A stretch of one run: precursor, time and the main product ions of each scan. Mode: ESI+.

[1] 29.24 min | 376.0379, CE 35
308.9225|9
307.9716|100

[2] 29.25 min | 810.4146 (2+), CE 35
1222.5410|9
1221.5198|12
1165.5399|24
1164.5603|35
1065.3864|15
788.6077|16
787.8150|16
736.9876|97
736.2889|100
723.1009|14
722.3437|15
680.5065|46
679.8972|72
666.0807|26

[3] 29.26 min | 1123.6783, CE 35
1105.6003|26
1095.5635|4
1065.5730|100
1037.5527|5
994.5464|7
863.4725|3

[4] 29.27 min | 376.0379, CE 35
308.9492|7
307.9603|100

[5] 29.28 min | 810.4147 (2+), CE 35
1222.5463|6
1221.4993|8
1165.5125|11
1164.4352|18
1065.4133|7
793.1052|7
788.5654|9
787.8939|10
736.7196|100
722.6214|15
680.9160|7
680.0791|50
666.6028|6
665.9529|9

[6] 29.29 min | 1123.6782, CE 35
1105.6455|24
1095.6152|4
1065.6035|100
1037.6083|4
994.5269|8
863.5420|2

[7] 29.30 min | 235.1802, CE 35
87.1472|5
86.0430|100

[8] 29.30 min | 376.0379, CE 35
308.9763|6
308.0171|100

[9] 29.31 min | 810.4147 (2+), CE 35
1221.5342|11
1165.5448|12
1164.4364|22
1065.4595|9
793.2572|9
788.1053|16
737.4633|16
736.5870|100
723.1885|7
722.3598|12
681.0173|7
680.0529|57
666.5062|9
665.8386|6

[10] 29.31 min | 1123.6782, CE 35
1105.6119|24
1095.5596|3
1065.5442|100
1037.6353|4
994.5447|7
863.4724|3

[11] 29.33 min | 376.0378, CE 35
308.9989|4
307.9671|100

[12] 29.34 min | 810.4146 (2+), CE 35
1222.4966|6
1221.5895|9
1165.5060|10
1164.5454|17
1065.4484|8
793.1429|6
788.0615|13
737.4943|17
736.5203|100
722.6455|14
680.5801|29
679.7585|27
666.7213|7
665.9255|10

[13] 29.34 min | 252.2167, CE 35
233.9480|3
210.9823|7
207.1423|100
146.1677|2

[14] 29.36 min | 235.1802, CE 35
87.0691|5
86.0587|100

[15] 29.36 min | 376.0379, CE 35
309.0010|4
307.9216|100

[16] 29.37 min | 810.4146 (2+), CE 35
1222.5016|6
1221.5181|8
1165.5574|12
1164.5355|19
1065.3962|8
793.1791|7
788.0502|18
737.5496|14
736.5737|100
727.7553|6
722.6020|11
680.5416|35
679.7659|31
666.1440|13

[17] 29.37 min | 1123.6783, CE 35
1105.5974|23
1095.5872|4
1065.5718|100
1037.6350|5
994.5623|8
863.5728|2

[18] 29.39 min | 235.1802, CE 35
87.0631|5
86.0216|100

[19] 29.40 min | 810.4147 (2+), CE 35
1222.5195|5
1221.5010|8
1165.5292|11
1164.4731|19
1065.4055|7
793.6528|5
788.2906|15
736.6821|100
735.8382|6
727.8016|5
722.6280|12
681.0463|6
680.0316|51
666.0735|13

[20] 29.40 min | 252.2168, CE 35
236.0886|3
234.2074|3
229.0198|3
211.0609|7
210.1755|2
207.1952|100

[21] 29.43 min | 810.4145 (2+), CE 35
1221.5935|10
1165.5085|18
1164.4839|28
1065.4385|14
793.2350|10
788.4916|17
787.8610|13
737.0709|85
736.3421|100
722.6028|20
680.5410|41
679.8212|50
666.5633|12
665.8911|14

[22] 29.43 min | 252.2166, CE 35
236.2264|4
232.0738|2
210.9158|9
207.1886|100
196.0419|2

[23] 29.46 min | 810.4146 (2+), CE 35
1221.5715|10
1165.5284|11
1164.4921|20
1065.4867|9
793.6707|8
788.4935|11
787.8311|10
737.4736|18
736.5920|100
722.6365|16
681.0698|11
680.0179|63
666.5648|8
665.8347|7

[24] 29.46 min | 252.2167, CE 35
235.2083|3
234.1394|4
211.0673|4
207.1771|100

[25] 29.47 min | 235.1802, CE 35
87.0263|6
86.0565|100

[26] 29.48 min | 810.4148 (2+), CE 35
1221.4503|8
1165.4866|12
1164.4121|19
1065.4777|9
793.5319|8
788.6391|9
787.8671|11
737.5017|12
736.5798|100
723.1088|8
680.4907|33
679.7836|34
666.4990|9
665.8430|7

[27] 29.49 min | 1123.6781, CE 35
1105.6282|26
1095.5638|3
1066.4897|3
1065.5996|100
1037.5944|4
994.5237|7
863.4550|3

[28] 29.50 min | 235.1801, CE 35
87.0606|5
86.0561|100

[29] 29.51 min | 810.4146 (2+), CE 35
1221.4548|15
1165.4470|21
1164.4506|31
1065.4424|15
793.5637|12
788.1352|23
737.0333|82
736.3904|100
727.7535|11
722.4642|18
681.1268|9
680.4557|32
679.8441|55
666.0621|22

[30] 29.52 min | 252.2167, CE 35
238.2479|2
236.1776|6
235.2400|3
233.9454|5
228.9756|4
224.1702|4
210.9776|13
207.1831|100
194.1395|3
193.0849|4
188.0102|4
151.0540|3
134.9570|2

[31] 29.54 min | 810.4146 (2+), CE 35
1221.5298|12
1165.5129|22
1164.4668|30
1066.5332|11
1065.4297|10
793.1968|13
788.2538|33
737.0474|81
736.3474|100
723.0854|11
722.4620|14
680.9934|15
680.0375|95
666.0849|26

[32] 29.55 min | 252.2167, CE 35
236.1400|4
234.0281|7
228.8002|7
211.0439|15
209.1140|3
207.2361|100
90.1003|2

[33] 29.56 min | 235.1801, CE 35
87.0264|6
86.0434|100

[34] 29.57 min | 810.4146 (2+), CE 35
1221.5110|9
1165.5000|10
1164.5254|18
1065.4528|9
793.2482|7
788.1492|17
737.4073|15
736.5963|100
727.7198|7
723.1131|6
722.4022|9
681.0447|6
680.0662|56
666.1002|14

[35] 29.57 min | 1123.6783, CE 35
1105.6022|25
1095.5437|4
1065.5425|100
1037.5759|5
994.5513|8
863.4270|3

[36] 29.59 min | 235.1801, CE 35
87.0829|5
86.0316|100

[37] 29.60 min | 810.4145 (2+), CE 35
1221.5532|14
1165.5498|17
1164.5095|31
1065.5288|13
994.4426|8
793.8110|8
788.5671|11
787.8714|11
737.0383|78
736.3363|100
722.6171|16
680.4566|44
679.8250|44
666.0340|21

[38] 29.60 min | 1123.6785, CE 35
1105.5979|22
1095.5471|4
1065.6479|100
1037.5825|4
994.5358|7
863.3218|3

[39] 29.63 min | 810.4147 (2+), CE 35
1221.6042|14
1165.5774|20
1164.5161|30
1065.3893|14
793.7120|13
788.1508|30
737.0318|86
736.4264|100
735.8080|10
722.6032|23
681.0156|10
680.0479|100
666.5948|15
665.8495|16

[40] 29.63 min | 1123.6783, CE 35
1105.5896|25
1095.5244|4
1065.5444|100
1037.6294|5
994.5620|7
863.4714|3

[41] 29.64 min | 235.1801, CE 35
87.1219|5
86.0605|100

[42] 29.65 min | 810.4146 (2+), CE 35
1222.6152|13
1221.5391|14
1165.5095|18
1164.4392|32
1065.4397|16
793.0471|12
788.1155|26
737.0567|91
736.3797|100
722.6389|22
680.9791|14
680.0107|90
666.5338|12
665.8322|16

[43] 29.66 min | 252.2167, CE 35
236.1576|6
235.0493|4
234.1234|4
228.9277|2
215.9844|3
211.0768|9
207.1326|100
206.2270|6

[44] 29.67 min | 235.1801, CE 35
87.1051|5
86.0375|100

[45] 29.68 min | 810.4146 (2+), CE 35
1222.5914|9
1221.5677|13
1165.4894|17
1164.5115|29
1065.4148|12
793.1880|11
788.5947|15
787.8754|16
737.0614|73
736.3358|100
722.6333|22
680.5375|41
679.8285|52
666.1031|19

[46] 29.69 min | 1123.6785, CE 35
1105.6597|23
1095.5834|3
1065.5962|100
1037.5820|5
994.5059|8
863.4462|3

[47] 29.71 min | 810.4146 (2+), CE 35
1221.5513|13
1165.5117|19
1164.5198|25
1065.3889|14
793.5980|9
788.0865|27
737.0466|79
736.3939|100
723.1357|12
722.4031|15
680.5338|42
679.8424|51
666.5390|14
665.8529|14

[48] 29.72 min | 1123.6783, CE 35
1105.6365|25
1095.6560|4
1065.6090|100
1037.5591|4
994.5750|8
863.4755|3

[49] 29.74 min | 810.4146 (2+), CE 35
1221.5364|14
1165.5243|18
1164.5481|35
1065.4540|16
793.2206|12
788.5383|13
787.8694|18
737.0826|85
736.3248|100
723.0938|10
722.3863|14
680.5757|45
679.8367|56
666.1506|25

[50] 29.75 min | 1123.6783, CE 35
1105.5853|25
1095.5616|4
1066.6162|2
1065.5945|100
1037.5251|5
994.4966|8
863.4526|3

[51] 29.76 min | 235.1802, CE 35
87.0970|6
86.0032|100

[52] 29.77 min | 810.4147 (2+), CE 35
1222.5317|5
1221.5328|8
1165.5356|11
1164.4686|22
1065.4744|9
793.6226|7
788.0709|17
737.4799|13
736.5606|100
722.5450|13
680.5278|30
679.8413|28
666.6755|8
665.8401|8

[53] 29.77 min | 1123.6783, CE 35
1105.5935|24
1095.5750|4
1065.5973|100
1037.6312|4
994.5348|8
863.4253|3

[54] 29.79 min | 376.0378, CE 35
308.9771|6
307.9296|100

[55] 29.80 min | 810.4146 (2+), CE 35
1221.5637|15
1165.5942|20
1164.5054|35
1065.3655|13
793.8075|11
788.5415|18
787.8342|15
737.0269|82
736.3871|100
728.1447|10
722.6047|25
681.0510|14
679.9933|95
666.0795|23

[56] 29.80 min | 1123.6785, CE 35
1105.6265|23
1095.5789|4
1065.5731|100
1037.5299|4
994.5381|8
863.4681|2

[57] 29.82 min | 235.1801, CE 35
87.0935|5
86.0648|100

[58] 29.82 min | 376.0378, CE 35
308.9989|8
307.9690|100

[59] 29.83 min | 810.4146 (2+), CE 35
1221.5173|17
1165.4813|21
1164.5118|36
1066.5316|9
1065.3992|16
793.1368|9
788.0745|27
737.0722|80
736.3194|100
727.6181|8
723.2094|11
722.3533|14
680.1689|90
666.1060|23

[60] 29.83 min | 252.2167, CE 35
234.1163|5
229.0560|3
211.0011|6
207.1260|100

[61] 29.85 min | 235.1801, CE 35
87.0828|5
86.0137|100

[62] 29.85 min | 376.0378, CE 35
309.0213|6
307.9853|100

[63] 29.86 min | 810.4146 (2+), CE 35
1221.5317|15
1165.5546|18
1164.5271|35
1065.3962|16
793.6659|14
788.5460|21
787.7870|14
737.0217|88
736.3973|100
723.0422|17
681.0236|15
680.0359|86
666.5945|12
665.8371|14

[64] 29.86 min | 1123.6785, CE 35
1105.6293|25
1095.6011|4
1065.5894|100
1037.6074|5
994.4832|8
863.5515|3

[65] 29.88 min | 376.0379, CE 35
309.0200|3
308.0236|100

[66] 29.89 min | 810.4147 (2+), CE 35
1222.6107|5
1221.4778|9
1165.5021|12
1164.4720|19
1065.4751|8
793.7250|8
788.0793|15
737.4279|14
736.5908|100
727.6721|6
722.8140|15
681.0401|10
680.0026|54
666.1191|15

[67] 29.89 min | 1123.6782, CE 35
1105.6232|24
1095.5758|4
1065.5803|100
1037.6228|4
994.5254|8
863.4994|2

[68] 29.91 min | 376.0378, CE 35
308.9996|5
307.9284|100

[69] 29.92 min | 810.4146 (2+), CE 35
1222.4978|7
1221.4318|9
1165.4851|13
1164.4919|21
1065.4341|8
793.2637|7
788.0582|17
737.4492|17
736.5516|100
727.7031|6
722.6276|14
680.6448|31
679.7883|42
666.2278|18

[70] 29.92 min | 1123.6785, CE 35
1105.5985|25
1095.5935|3
1065.5560|100
1037.5811|5
994.5208|7
863.5798|3

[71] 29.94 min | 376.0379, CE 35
308.9760|3
307.9405|100

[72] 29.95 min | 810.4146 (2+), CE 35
1222.5186|8
1221.5894|14
1165.5447|17
1164.5186|33
1066.4558|7
1065.3555|13
994.4385|7
793.2040|10
788.1061|29
737.0496|78
736.3242|100
722.6628|23
680.2122|91
666.0892|18

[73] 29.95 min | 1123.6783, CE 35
1105.5688|25
1095.5402|3
1065.5492|100
1037.6482|4
994.5370|7
863.4572|2

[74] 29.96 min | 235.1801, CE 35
87.0487|4
86.0269|100

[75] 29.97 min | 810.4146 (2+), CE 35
1221.5729|15
1165.5469|15
1164.5315|32
1065.3909|14
793.5965|13
788.0294|24
737.6024|21
736.9487|60
736.3270|100
723.0776|15
722.4399|12
680.5021|42
679.8570|58
666.0482|22

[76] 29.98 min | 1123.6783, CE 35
1105.5779|24
1095.7083|3
1066.6143|2
1065.5342|100
1037.5640|5
994.5348|6
863.5604|2

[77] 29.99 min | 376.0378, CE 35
309.1030|9
307.9683|100

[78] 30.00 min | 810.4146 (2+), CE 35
1222.6271|10
1221.5403|13
1166.4561|6
1165.5598|15
1164.5082|33
1065.4626|14
793.1494|13
788.2553|29
737.0893|84
736.2914|100
722.6554|23
680.6654|36
679.9279|60
666.0381|21

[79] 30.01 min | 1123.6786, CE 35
1105.6097|25
1095.5852|3
1065.5917|100
1037.6274|5
994.6405|7
863.5038|2

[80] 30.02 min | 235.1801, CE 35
87.0447|5
86.0312|100

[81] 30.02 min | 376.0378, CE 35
308.9653|6
307.9503|100

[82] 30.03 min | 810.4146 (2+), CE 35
1221.5396|17
1165.5248|19
1164.4282|31
1065.3793|15
793.1309|10
788.5231|17
787.8113|16
737.0436|83
736.3624|100
723.1578|13
722.3998|15
680.5809|42
679.8587|60
666.0682|24

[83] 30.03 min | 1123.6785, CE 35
1105.6620|25
1095.6245|4
1065.5776|100
1037.6462|4
994.5547|7
863.6152|2

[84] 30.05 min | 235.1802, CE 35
87.1343|5
86.0597|100

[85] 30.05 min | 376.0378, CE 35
308.9186|5
307.9829|100

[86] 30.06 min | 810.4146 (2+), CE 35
1221.5813|9
1165.4965|12
1164.4758|19
1065.4291|8
788.5673|9
787.7266|9
737.4610|17
736.5660|100
728.0618|6
722.5922|14
681.0765|8
680.0364|56
666.6379|7
665.8534|11

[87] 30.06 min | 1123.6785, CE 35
1105.6304|25
1095.6469|3
1065.6187|100
1037.5968|4
994.5574|7
863.5172|2

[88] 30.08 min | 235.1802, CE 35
87.0497|4
86.0521|100

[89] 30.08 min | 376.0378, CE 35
308.9669|7
307.9180|100

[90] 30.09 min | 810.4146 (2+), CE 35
1222.5305|10
1221.4812|13
1165.5072|17
1164.4429|31
1065.4487|15
793.6017|12
788.1137|26
737.0532|88
736.3501|100
723.0926|13
722.4160|13
681.0869|12
680.0408|87
666.2365|23

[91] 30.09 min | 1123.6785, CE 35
1105.6364|24
1095.6353|4
1065.6035|100
1037.5951|5
994.5848|7
863.5153|3

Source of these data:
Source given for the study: Cucurbita maxima
Mass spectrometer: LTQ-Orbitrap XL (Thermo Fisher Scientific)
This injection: treatment: raw; isolate: KDRI2022_SE67_CM0001; organism: Cucurbita maxima; tissue: fruit
Study: LC-MS analysis of boiled squash
